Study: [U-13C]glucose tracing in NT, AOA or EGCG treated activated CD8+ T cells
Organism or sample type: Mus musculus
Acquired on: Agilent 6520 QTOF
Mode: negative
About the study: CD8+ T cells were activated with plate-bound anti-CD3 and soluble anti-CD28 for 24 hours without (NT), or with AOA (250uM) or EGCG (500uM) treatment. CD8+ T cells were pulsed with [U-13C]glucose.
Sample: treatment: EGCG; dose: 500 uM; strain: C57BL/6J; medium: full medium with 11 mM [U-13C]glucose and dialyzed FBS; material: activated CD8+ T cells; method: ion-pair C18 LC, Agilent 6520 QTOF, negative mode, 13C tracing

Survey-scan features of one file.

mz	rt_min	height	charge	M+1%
176.936	6.45	1.4e5	-	-
314.905	6.45	8.4e4	-	-
78.959	6.45	5.6e4	-	-
554.823	6.45	5.3e4	1	2
434.864	6.45	5.2e4	-	-
674.783	6.45	4.3e4	1	5
794.742	6.45	2.9e4	1	6
614.803	6.45	1.8e4	1	8
734.763	6.45	1.6e4	1	12
1034.658	6.45	1.2e4	1	12
854.721	6.45	1.1e4	1	16
663.791	6.45	8.6e3	1	12
974.677	6.45	8.5e3	1	17
843.732	6.45	8.4e3	1	14
783.751	6.45	8.0e3	-	-
723.772	6.45	7.7e3	-	-
603.813	6.45	7.0e3	-	-
1154.620	6.45	6.8e3	1	11
903.710	6.45	6.2e3	-	-
963.690	6.45	5.9e3	-	-
412.882	6.45	5.9e3	-	-
296.894	6.45	5.8e3	-	-
1094.638	6.45	4.8e3	1	28
210.962	6.45	1.2e4	-	-
283.054	6.46	3.1e5	1	1
292.069	6.46	4.9e4	1	21
282.049	6.46	1.7e4	-	-
295.078	6.46	1.1e4	-	-
193.026	6.46	6.8e3	-	-
191.019	6.46	5.3e3	-	-
221.053	6.47	1.2e5	-	-
223.050	6.47	3.9e4	-	-
220.049	6.47	7.4e3	-	-
379.144	6.47	6.4e3	-	-
299.069	6.48	1.7e4	-	-
248.963	6.49	8.8e3	1	8
254.926	6.49	5.8e3	-	-
955.971	6.50	7.8e3	1	23
154.928	6.50	5.3e3	-	-
292.068	6.55	1.3e4	1	23
